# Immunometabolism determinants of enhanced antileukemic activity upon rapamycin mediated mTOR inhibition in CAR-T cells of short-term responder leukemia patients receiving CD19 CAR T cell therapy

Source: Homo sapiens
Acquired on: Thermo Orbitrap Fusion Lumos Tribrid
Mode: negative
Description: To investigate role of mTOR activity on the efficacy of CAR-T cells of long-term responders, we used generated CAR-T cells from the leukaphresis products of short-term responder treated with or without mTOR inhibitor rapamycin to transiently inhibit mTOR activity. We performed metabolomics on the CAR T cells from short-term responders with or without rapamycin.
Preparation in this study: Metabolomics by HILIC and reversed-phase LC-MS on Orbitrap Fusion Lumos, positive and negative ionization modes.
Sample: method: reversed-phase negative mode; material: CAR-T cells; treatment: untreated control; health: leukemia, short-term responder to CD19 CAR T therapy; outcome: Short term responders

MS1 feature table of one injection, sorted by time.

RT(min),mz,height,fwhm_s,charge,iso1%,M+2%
16.77,473.282,2.6e5,17,-,-,-
16.77,609.018,2.5e5,7,-,-,-
16.77,615.046,2.2e5,4,-,-,-
16.77,562.995,2.2e5,3,-,-,-
16.77,595.002,2.1e5,9,-,-,-
16.77,345.155,2.1e5,33,-,-,-
16.77,315.145,2.0e5,26,-,-,-
16.78,180.973,5.9e5,24,-,-,-
16.78,493.426,3.2e5,8,-,-,-
16.78,717.527,2.1e5,22,-,-,-
16.78,241.108,2.0e5,25,-,-,-
16.79,117.019,3.0e5,20,-,-,-
16.79,329.161,2.2e5,23,-,-,-
16.79,581.044,2.2e5,8,-,-,-
16.80,165.041,4.7e5,12,-,-,-
16.80,452.923,4.3e5,15,-,-,-
16.80,239.060,4.1e5,18,-,-,-
16.80,259.119,3.2e5,26,-,-,-
16.80,227.054,3.2e5,20,-,-,-
16.80,375.026,2.4e5,5,-,-,-
16.80,545.043,2.2e5,4,-,-,-
16.80,201.077,2.1e5,36,-,-,-
16.80,242.988,2.0e5,11,-,-,-
16.80,191.014,1.8e5,7,-,-,-
16.80,273.134,3.7e5,188,-,-,-
16.80,201.113,2.7e5,34,-,-,-
16.80,171.007,2.4e5,20,-,-,-
16.80,589.012,2.2e5,4,-,-,-
16.81,803.196,5.2e5,9,1,70,62
16.81,716.523,4.8e5,33,-,-,-
16.81,549.525,3.9e5,14,-,-,-
16.81,245.103,3.4e5,34,-,-,-
16.81,520.910,3.0e5,12,-,-,-
16.81,744.553,2.7e5,26,-,-,-
16.81,571.022,1.9e5,9,-,-,-
16.81,142.929,1.9e5,13,-,-,-
16.82,341.270,1.9e5,3,-,-,-
16.83,299.150,1.9e5,3,-,-,-
16.83,369.035,1.9e5,4,-,-,-
16.84,113.989,2.4e5,9,-,-,-
16.84,257.103,2.1e5,28,-,-,-
16.84,150.056,2.0e5,8,-,-,-
16.84,187.098,1.7e5,33,-,-,-
16.84,373.187,1.7e5,24,-,-,-
16.86,419.193,1.6e5,20,-,-,-
16.87,403.198,1.6e5,26,-,-,-
16.87,313.165,1.5e5,29,-,-,-
16.88,398.887,3.3e5,7,-,-,-
16.88,464.879,2.6e5,5,-,-,-
16.88,375.026,1.3e5,6,-,-,-
16.88,331.140,1.3e5,23,-,-,-
16.90,185.082,1.3e5,23,-,-,-
16.91,476.834,5.3e5,7,-,-,-
16.91,330.899,4.1e5,9,-,-,-
16.91,262.912,3.6e5,10,-,-,-
16.91,546.817,1.9e5,7,-,-,-
16.91,407.192,1.2e5,25,-,-,-
16.92,408.847,4.9e5,7,-,-,-
16.92,478.830,4.0e5,6,-,-,-
16.92,410.843,3.9e5,6,-,-,-
16.92,130.984,3.4e5,8,-,-,-
16.92,390.842,3.1e5,8,-,-,-
16.92,392.838,2.7e5,7,-,-,-
16.92,544.822,2.6e5,6,-,-,-
16.92,374.896,2.5e5,5,-,-,-
16.92,488.790,2.2e5,7,-,-,-
16.92,196.922,2.1e5,9,-,-,-
16.92,294.954,2.0e5,5,-,-,-
16.92,136.895,2.0e5,10,-,-,-
16.92,130.940,1.9e5,8,-,-,-
16.92,442.884,1.8e5,5,-,-,-
16.92,150.934,1.6e5,10,-,-,-
16.92,150.916,1.5e5,7,-,-,-
16.92,332.827,1.4e5,6,-,-,-
16.93,306.909,6.8e5,6,-,-,-
16.93,226.966,5.1e5,8,-,-,-
16.93,344.851,4.5e5,6,-,-,-
16.93,148.939,4.3e5,9,-,-,-
16.93,104.929,3.8e5,10,-,-,-
16.93,308.906,3.5e5,6,-,-,-
16.93,492.782,1.5e5,3,-,-,-
16.93,456.836,1.2e5,3,-,-,-
16.94,490.786,2.7e5,6,-,-,-
16.94,193.927,1.3e5,7,-,-,-
16.94,387.202,1.3e5,25,-,-,-
16.94,101.941,1.0e5,14,-,-,-
16.96,540.801,2.1e5,7,-,-,-
16.97,324.882,4.9e5,7,-,-,-
16.97,288.937,3.9e5,7,-,-,-
16.97,538.805,2.8e5,7,-,-,-
16.97,470.818,2.2e5,6,-,-,-
16.97,472.813,1.8e5,6,-,-,-
16.97,338.859,1.4e5,4,-,-,-
16.97,606.793,1.3e5,4,-,-,-
16.98,304.914,6.7e5,8,-,-,-
16.98,392.870,3.0e5,7,-,-,-
16.98,452.845,1.9e5,6,-,-,-
16.98,337.862,1.8e5,9,-,-,-
16.98,520.832,1.6e5,4,-,-,-
16.98,351.868,1.2e5,7,-,-,-
16.98,588.820,1.2e5,3,-,-,-
16.98,241.989,1.0e5,7,-,-,-
16.98,361.151,9.5e4,11,-,-,-
16.99,177.903,1.7e5,29,-,-,-
16.99,460.858,1.7e5,10,-,-,-
17.00,146.961,6.2e5,11,-,-,-
17.00,440.889,1.7e5,8,-,-,-
17.00,319.890,1.3e5,14,-,-,-
17.01,458.862,4.0e5,10,-,-,-
17.01,372.901,2.7e5,9,-,-,-
17.01,145.942,2.4e5,25,-,-,-
17.01,178.949,1.7e5,11,-,-,-
17.01,515.051,1.3e5,20,-,-,-
17.01,599.035,1.1e5,10,-,-,-
17.01,422.991,9.2e4,4,-,-,-
17.02,526.849,1.9e5,9,-,-,-
17.02,452.411,1.8e5,10,-,-,-
17.02,389.182,1.2e5,26,-,-,-
17.02,242.176,1.0e5,25,-,-,-
17.03,164.927,2.0e5,41,-,-,-
17.03,118.927,1.9e5,14,-,-,-
17.03,171.066,1.4e5,47,-,-,-
17.03,289.129,1.0e5,26,-,-,-
17.04,854.591,4.7e5,31,1,55,-
17.04,310.931,3.5e5,20,-,-,-
17.04,447.224,1.1e5,25,-,-,-
17.05,189.932,4.6e5,26,-,-,-
17.05,842.555,2.8e5,22,1,47,-
17.05,826.560,2.3e5,24,-,-,-
17.05,828.575,2.1e5,20,1,59,-
17.05,802.560,2.0e5,20,-,-,-
17.05,830.591,1.9e5,21,-,-,-
17.05,581.007,1.0e5,6,-,-,-
17.06,378.918,2.6e5,22,-,-,-
17.06,160.936,1.6e5,24,-,-,-
17.06,776.549,1.5e5,20,-,-,-
17.06,752.554,1.3e5,15,-,-,-
17.06,243.087,1.1e5,32,-,-,-
17.06,375.166,1.1e5,23,-,-,-
17.06,375.203,9.0e4,5,-,-,-
17.07,231.087,1.4e5,40,-,-,-
17.07,257.919,1.2e5,18,-,-,-
17.07,473.281,1.1e5,20,-,-,-
17.07,357.192,1.1e5,27,-,-,-
17.07,563.034,9.7e4,5,-,-,-
17.07,127.040,9.0e4,31,-,-,-
17.07,607.022,9.0e4,7,-,-,-
17.07,227.093,8.7e4,4,-,-,-
17.07,651.027,8.2e4,7,-,-,-
17.08,362.875,3.3e5,29,-,-,-
17.08,852.575,2.1e5,22,1,54,-
17.08,299.150,1.3e5,28,-,-,-
17.08,827.564,1.2e5,14,-,-,-
17.08,273.098,9.5e4,43,-,-,-
17.08,113.061,8.1e4,3,-,-,-
17.09,804.576,5.7e5,29,-,-,-
17.09,747.566,4.6e5,21,1,44,-
17.09,866.555,1.4e5,16,-,-,-
17.09,850.560,1.1e5,9,-,-,-
17.09,199.098,1.0e5,30,-,-,-
17.09,255.087,9.8e4,18,-,-,-
17.09,489.271,9.3e4,3,-,-,-
17.09,431.229,1.2e5,21,-,-,-
17.09,461.239,1.0e5,21,-,-,-
17.09,243.124,9.9e4,25,-,-,-
17.09,521.025,9.5e4,13,-,-,-
17.09,422.991,8.8e4,4,-,-,-
17.09,204.989,8.6e4,22,-,-,-
17.10,197.003,9.2e4,3,-,-,-
17.10,775.597,8.8e4,10,-,-,-
17.10,363.876,8.6e4,6,-,-,-
17.11,359.171,1.3e5,18,-,-,-
17.12,805.579,2.7e5,26,-,-,-
17.12,166.051,2.5e5,41,-,-,-
17.12,409.236,1.8e5,25,-,-,-
17.12,435.958,1.3e5,11,-,-,-
17.12,803.564,1.1e5,8,-,-,-
17.12,241.072,9.9e4,5,-,-,-
17.13,187.942,2.7e5,40,-,-,-
17.13,142.897,1.1e5,42,-,-,-
17.13,229.108,1.1e5,28,-,-,-
17.13,627.029,1.0e5,25,-,-,-
17.13,142.993,9.4e4,32,-,-,-
17.13,583.002,9.4e4,15,-,-,-
17.13,555.029,9.3e4,31,-,-,-
17.13,543.028,9.2e4,3,-,-,-
17.13,493.031,8.8e4,13,-,-,-
17.13,367.020,8.4e4,7,-,-,-
17.13,526.997,8.0e4,23,-,-,-
17.14,118.927,1.9e5,23,-,-,-
17.14,213.077,9.4e4,27,-,-,-
17.14,402.984,9.3e4,13,-,-,-
17.14,436.255,8.4e4,14,-,-,-
17.14,505.032,7.7e4,13,-,-,-
17.15,227.054,1.1e5,21,-,-,-
17.15,203.937,1.1e5,31,-,-,-
17.15,243.160,8.2e4,19,-,-,-
17.16,194.906,1.5e5,30,-,-,-
17.16,528.993,1.0e5,10,-,-,-
17.16,577.012,1.0e5,14,-,-,-
17.16,379.156,9.6e4,16,-,-,-
17.16,566.346,8.8e4,7,-,-,-
17.16,518.990,8.2e4,12,-,-,-
17.16,347.014,7.4e4,6,-,-,-
17.17,366.983,7.8e4,6,-,-,-
17.18,435.252,3.0e5,25,-,-,-
17.18,299.919,2.2e5,26,-,-,-
17.18,316.948,1.8e5,25,-,-,-
17.18,597.306,9.1e4,18,-,-,-
17.18,401.022,8.7e4,7,-,-,-
17.18,482.990,8.2e4,9,-,-,-
17.18,417.213,7.7e4,19,-,-,-
17.18,449.240,7.2e4,6,-,-,-
17.19,573.019,1.1e5,20,-,-,-
17.20,367.906,1.1e5,22,-,-,-
17.20,543.028,7.7e4,3,-,-,-
17.20,589.032,7.3e4,6,-,-,-
17.21,585.019,1.1e5,16,-,-,-
17.21,446.906,8.5e4,5,-,-,-
17.21,278.987,8.4e4,7,-,-,-
17.21,327.007,8.2e4,5,-,-,-
17.22,248.080,1.9e5,30,-,-,-
17.23,134.865,2.9e5,56,-,-,-
17.23,136.863,1.2e5,45,-,-,-
17.23,540.330,8.9e4,11,-,-,-
17.24,232.932,1.4e5,28,-,-,-
17.24,561.018,7.4e4,10,-,-,-
17.24,175.061,1.2e5,48,-,-,-
17.24,309.174,1.2e5,28,-,-,-
17.25,384.935,9.2e4,7,-,-,-
17.28,288.992,7.2e4,9,-,-,-
17.30,241.072,9.2e4,24,-,-,-
17.30,524.999,7.5e4,8,-,-,-
17.32,180.989,8.2e4,43,-,-,-
17.33,187.929,1.2e5,36,-,-,-
17.33,213.880,8.2e4,13,-,-,-
17.35,516.993,9.0e4,16,-,-,-
17.36,583.040,8.1e4,15,-,-,-
17.38,271.001,7.2e4,12,-,-,-
17.39,230.956,3.4e5,32,-,-,-
17.43,132.868,4.2e5,56,-,-,-
17.43,279.127,8.2e4,20,-,-,-
17.45,167.837,7.4e4,24,-,-,-
17.46,169.834,9.6e4,25,-,-,-
17.47,154.974,2.9e5,36,-,-,-
17.48,335.891,1.4e5,32,-,-,-
17.48,204.957,1.1e5,29,-,-,-
17.48,279.856,7.7e4,28,-,-,-
17.49,394.891,1.1e5,37,-,-,-
17.49,338.859,8.2e4,28,-,-,-
17.50,168.836,2.1e5,26,-,-,-
17.50,172.831,1.7e5,25,-,-,-
17.51,315.833,8.9e4,29,-,-,-
17.51,165.019,8.8e4,28,-,-,-
17.52,170.833,2.9e5,26,-,-,-
17.52,256.955,2.3e5,37,-,-,-
17.52,326.903,1.4e5,31,-,-,-
17.53,325.862,1.1e5,30,-,-,-
17.54,174.829,7.8e4,22,-,-,-
17.59,183.913,7.6e4,33,-,-,-
17.60,320.887,1.3e5,35,-,-,-
17.61,258.916,1.9e5,37,-,-,-
17.63,424.818,1.0e5,27,-,-,-
17.63,229.874,3.8e5,30,-,-,-
17.63,375.878,8.0e4,30,-,-,-
17.65,275.880,2.6e5,29,-,-,-
17.65,309.857,1.1e5,31,-,-,-
17.67,371.901,1.4e5,33,-,-,-
17.67,172.868,1.2e5,28,-,-,-
17.67,128.878,9.3e4,27,-,-,-
17.67,277.144,7.4e4,20,-,-,-
17.68,424.114,1.2e5,23,-,-,-
17.68,488.828,1.1e5,26,-,-,-
17.70,126.881,1.4e5,27,-,-,-
17.70,375.843,1.3e5,29,-,-,-
17.70,356.831,1.2e5,25,-,-,-
17.71,231.871,1.5e5,29,-,-,-
17.71,277.876,9.6e4,31,-,-,-
17.73,170.871,1.9e5,26,-,-,-
17.73,336.859,8.8e4,30,-,-,-
17.74,420.841,2.3e5,25,-,-,-
17.74,353.896,7.2e4,30,-,-,-
17.76,127.001,1.5e5,47,-,-,-
17.80,265.851,4.7e5,28,-,-,-
17.80,118.927,9.5e4,6,-,-,-
17.81,219.845,6.3e5,40,-,-,-
17.81,221.842,4.4e5,36,-,-,-
17.81,267.848,3.2e5,26,-,-,-
17.81,213.873,1.3e5,67,-,-,-
17.83,414.086,2.7e5,20,-,-,-
17.83,197.890,2.1e5,20,-,-,-
17.83,164.836,1.8e5,20,-,-,-
17.83,189.870,1.3e5,19,-,-,-
17.83,187.874,1.0e5,70,-,-,-
17.84,219.863,2.4e5,61,-,-,-
17.84,129.019,1.1e5,18,-,-,-
17.84,223.839,8.4e4,25,-,-,-
17.84,141.868,7.7e4,15,-,-,-
17.85,187.861,6.7e5,12,-,-,-
17.85,189.858,4.1e5,13,-,-,-
17.85,122.894,1.9e5,34,-,-,-
17.85,129.867,7.2e4,43,-,-,-
17.86,416.083,1.8e5,56,-,-,-
17.86,216.877,1.6e5,7,-,-,-
17.86,297.827,9.8e4,77,-,-,-
17.86,159.879,8.9e4,13,-,-,-
17.87,214.880,6.4e5,6,-,-,-
17.88,129.976,2.0e5,43,-,-,-
17.88,224.909,1.7e5,7,-,-,-
17.89,241.899,3.8e5,5,-,-,-
17.89,437.831,7.7e4,9,-,-,-
17.90,242.887,4.7e5,9,-,-,-
17.90,245.895,4.4e5,5,-,-,-
17.90,207.919,2.9e5,10,-,-,-
17.90,259.878,2.5e5,5,-,-,-
17.90,269.906,2.1e5,6,-,-,-
17.90,191.946,1.9e5,20,-,-,-
17.90,244.884,1.6e5,9,-,-,-
17.90,197.852,1.3e5,15,-,-,-
17.90,224.921,1.3e5,9,-,-,-
17.90,324.846,1.2e5,9,-,-,-
17.90,256.893,1.1e5,10,-,-,-
17.90,240.902,1.1e5,6,-,-,-
17.90,226.909,9.7e4,9,-,-,-
17.90,195.855,9.6e4,14,-,-,-
17.90,261.874,8.4e4,6,-,-,-
17.90,163.929,7.6e4,14,-,-,-
17.91,234.856,2.7e5,9,-,-,-
17.91,369.844,1.2e5,9,-,-,-
17.91,246.864,7.6e4,17,-,-,-
17.92,212.911,1.4e5,15,-,-,-
17.92,174.926,7.9e4,16,-,-,-
17.93,119.908,4.5e5,14,-,-,-
17.93,165.895,1.8e5,13,-,-,-
17.93,145.924,1.2e5,13,-,-,-
17.94,246.886,9.5e4,12,-,-,-
17.95,163.897,5.5e5,13,-,-,-
17.95,406.054,2.5e5,10,1,15,-
17.96,127.870,4.5e5,54,-,-,-
17.96,163.847,3.4e5,8,-,-,-
17.96,159.860,3.1e5,32,-,-,-
17.96,203.844,2.7e5,8,-,-,-
17.96,155.866,2.1e5,8,-,-,-
17.96,174.887,1.9e5,5,-,-,-
17.96,140.986,1.7e5,15,-,-,-
17.96,121.905,1.6e5,13,-,-,-
17.96,165.844,1.0e5,10,-,-,-
17.96,185.013,8.9e4,13,-,-,-
17.96,311.834,8.7e4,17,1,32,-
17.96,258.819,7.4e4,5,-,-,-
17.97,160.842,6.6e5,5,-,-,-
17.97,162.839,6.1e5,6,-,-,-
17.97,157.863,5.7e5,28,-,-,-
17.97,118.927,5.3e5,8,-,-,-
17.97,193.816,5.0e5,5,-,-,-
17.97,241.794,4.4e5,5,-,-,-
17.97,161.850,3.7e5,8,-,-,-
17.97,153.869,3.6e5,8,-,-,-
17.97,259.816,3.3e5,5,-,-,-
17.97,279.767,3.2e5,4,1,14,35
17.97,256.846,3.2e5,5,-,-,-
17.97,243.791,3.1e5,4,-,-,-
17.97,277.770,2.8e5,4,1,15,-
17.97,179.841,2.5e5,7,-,-,-
17.97,217.854,2.5e5,5,-,-,-
17.97,181.838,2.0e5,5,-,-,-
17.97,196.812,1.9e5,5,-,-,-
17.97,164.836,1.8e5,7,-,-,-
17.97,214.859,1.5e5,5,-,-,-
17.97,177.845,1.3e5,6,-,-,-
17.97,211.831,1.3e5,10,-,-,-
17.97,119.947,1.2e5,35,-,-,-
17.97,203.799,9.5e4,5,-,-,-
17.97,135.895,9.3e4,10,-,-,-
17.97,343.716,8.8e4,4,-,-,-
17.97,287.776,8.5e4,7,-,-,-
17.97,256.822,7.5e4,5,-,-,-
17.98,297.733,3.6e5,4,1,12,48
17.98,295.737,2.9e5,4,1,13,-
17.98,251.822,2.4e5,6,-,-,-
17.98,341.719,1.4e5,4,-,-,-
17.98,199.851,1.2e5,13,-,-,-
17.98,218.853,9.5e4,6,-,-,-
17.99,100.934,6.5e5,12,-,-,-
17.99,161.914,5.3e5,9,-,-,-
17.99,201.906,3.6e5,9,-,-,-
17.99,273.827,3.4e5,10,-,-,-
17.99,136.892,2.5e5,10,-,-,-
17.99,184.916,1.2e5,12,-,-,-
17.99,290.854,1.2e5,11,-,-,-
17.99,277.821,1.1e5,10,-,-,-
17.99,316.779,9.7e4,5,-,-,-
17.99,253.819,8.5e4,7,-,-,-
17.99,200.859,8.2e4,9,-,-,-
18.00,132.923,4.4e5,13,-,-,-
18.00,275.824,3.2e5,10,-,-,-
18.00,226.824,2.6e5,7,-,-,-
18.00,404.057,2.3e5,15,1,23,-
18.00,209.949,1.6e5,4,-,-,-
18.00,329.839,1.2e5,17,-,-,-
